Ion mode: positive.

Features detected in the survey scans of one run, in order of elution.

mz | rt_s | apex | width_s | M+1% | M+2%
156.965 | 1105 | 3.4e1 | 5 | - | -
337.808 | 1105 | 3.0e1 | 7 | - | -
149.020 | 1105 | 2.3e1 | 4 | - | -
343.811 | 1105 | 5.2e1 | 18 | - | -
443.769 | 1105 | 2.3e1 | 4 | - | -
487.744 | 1106 | 7.3e1 | 4 | - | -
345.894 | 1106 | 4.7e1 | 10 | - | -
149.931 | 1106 | 4.0e1 | 3 | - | -
376.836 | 1106 | 3.7e1 | 11 | - | -
161.969 | 1106 | 3.1e1 | 16 | - | -
339.813 | 1106 | 6.4e1 | 10 | - | -
344.810 | 1106 | 3.4e1 | 3 | - | -
400.748 | 1106 | 2.8e1 | 7 | - | -
359.818 | 1106 | 2.7e1 | 8 | - | -
255.850 | 1107 | 3.7e1 | 8 | - | -
340.815 | 1107 | 3.6e1 | 3 | - | -
604.641 | 1107 | 2.4e1 | 4 | - | -
390.829 | 1107 | 2.3e1 | 5 | - | -
490.732 | 1107 | 5.1e1 | 4 | - | -
297.871 | 1107 | 3.9e1 | 3 | - | -
482.717 | 1107 | 3.6e1 | 4 | - | -
223.984 | 1107 | 2.7e1 | 12 | - | -
146.956 | 1108 | 3.5e1 | 6 | - | -
296.871 | 1108 | 3.4e1 | 5 | - | -
357.827 | 1108 | 2.3e1 | 3 | - | -
377.838 | 1108 | 5.7e1 | 13 | - | -
491.745 | 1108 | 5.5e1 | 5 | - | -
177.053 | 1108 | 3.2e1 | 16 | - | -
430.741 | 1108 | 2.9e1 | 4 | - | -
144.960 | 1108 | 2.5e1 | 10 | - | -
287.885 | 1109 | 6.6e1 | 3 | - | -
178.989 | 1109 | 3.1e1 | 16 | - | -
443.752 | 1109 | 2.6e1 | 5 | - | -
489.740 | 1109 | 6.1e1 | 8 | - | -
429.747 | 1109 | 2.5e1 | 8 | - | -
281.854 | 1109 | 2.5e1 | 4 | - | -
285.844 | 1109 | 2.3e1 | 4 | - | -
490.740 | 1110 | 5.7e1 | 5 | - | -
342.809 | 1110 | 5.4e1 | 31 | - | -
345.811 | 1110 | 4.9e1 | 37 | - | -
116.952 | 1110 | 3.3e1 | 11 | - | -
306.878 | 1110 | 3.2e1 | 6 | - | -
398.745 | 1110 | 2.3e1 | 3 | - | -
341.811 | 1110 | 6.5e1 | 23 | - | -
339.815 | 1110 | 5.4e1 | 5 | - | -
118.941 | 1110 | 4.3e1 | 5 | - | -
340.809 | 1111 | 3.8e1 | 3 | - | -
401.735 | 1111 | 3.2e1 | 4 | - | -
454.743 | 1111 | 2.3e1 | 3 | - | -
142.991 | 1112 | 5.7e1 | 13 | - | -
294.864 | 1112 | 3.3e1 | 5 | - | -
257.848 | 1112 | 5.8e1 | 11 | - | -
403.743 | 1112 | 3.7e1 | 6 | - | -
402.736 | 1112 | 3.4e1 | 5 | - | -
605.645 | 1112 | 3.0e1 | 3 | - | -
294.868 | 1112 | 2.8e1 | 9 | - | -
147.940 | 1113 | 7.6e1 | 12 | - | -
344.808 | 1113 | 5.2e1 | 6 | - | -
387.826 | 1113 | 3.0e1 | 4 | - | -
460.737 | 1113 | 2.3e1 | 6 | - | -
484.718 | 1113 | 3.5e1 | 5 | - | -
550.659 | 1113 | 2.4e1 | 7 | - | -
144.963 | 1114 | 3.9e1 | 13 | - | -
149.933 | 1114 | 4.9e1 | 9 | - | -
357.824 | 1114 | 3.6e1 | 14 | - | -
188.974 | 1114 | 3.1e1 | 12 | - | -
335.820 | 1114 | 2.3e1 | 3 | - | -
409.747 | 1115 | 2.9e1 | 9 | - | -
604.642 | 1115 | 2.5e1 | 4 | - | -
484.739 | 1115 | 3.4e1 | 7 | - | -
185.985 | 1116 | 3.4e1 | 12 | - | -
289.886 | 1116 | 3.0e1 | 5 | - | -
388.913 | 1116 | 2.8e1 | 3 | - | -
363.812 | 1116 | 2.8e1 | 4 | - | -
248.858 | 1117 | 3.1e1 | 19 | - | -
259.853 | 1117 | 7.5e1 | 10 | - | -
376.834 | 1117 | 2.9e1 | 5 | - | -
347.805 | 1117 | 2.7e1 | 4 | - | -
485.732 | 1118 | 5.4e1 | 8 | - | -
344.806 | 1118 | 4.3e1 | 5 | - | -
261.858 | 1118 | 3.8e1 | 5 | - | -
116.955 | 1118 | 3.7e1 | 5 | - | -
387.840 | 1119 | 2.4e1 | 3 | - | -
359.827 | 1119 | 2.3e1 | 3 | - | -
405.743 | 1119 | 3.7e1 | 8 | - | -
177.054 | 1119 | 2.8e1 | 5 | - | -
385.837 | 1120 | 7.5e1 | 16 | - | -
339.811 | 1120 | 5.2e1 | 6 | - | -
488.741 | 1120 | 5.0e1 | 10 | - | -
300.859 | 1120 | 4.8e1 | 4 | - | -
493.741 | 1120 | 4.2e1 | 3 | - | -
337.817 | 1120 | 3.5e1 | 6 | - | -
147.943 | 1120 | 7.0e1 | 3 | - | -
342.814 | 1120 | 5.2e1 | 6 | - | -
486.745 | 1120 | 3.2e1 | 2 | - | -
347.808 | 1120 | 2.9e1 | 7 | - | -
301.853 | 1120 | 2.6e1 | 4 | - | -
139.961 | 1121 | 8.8e1 | 3 | - | -
297.076 | 1121 | 6.4e1 | 4 | - | -
377.838 | 1121 | 4.5e1 | 11 | - | -
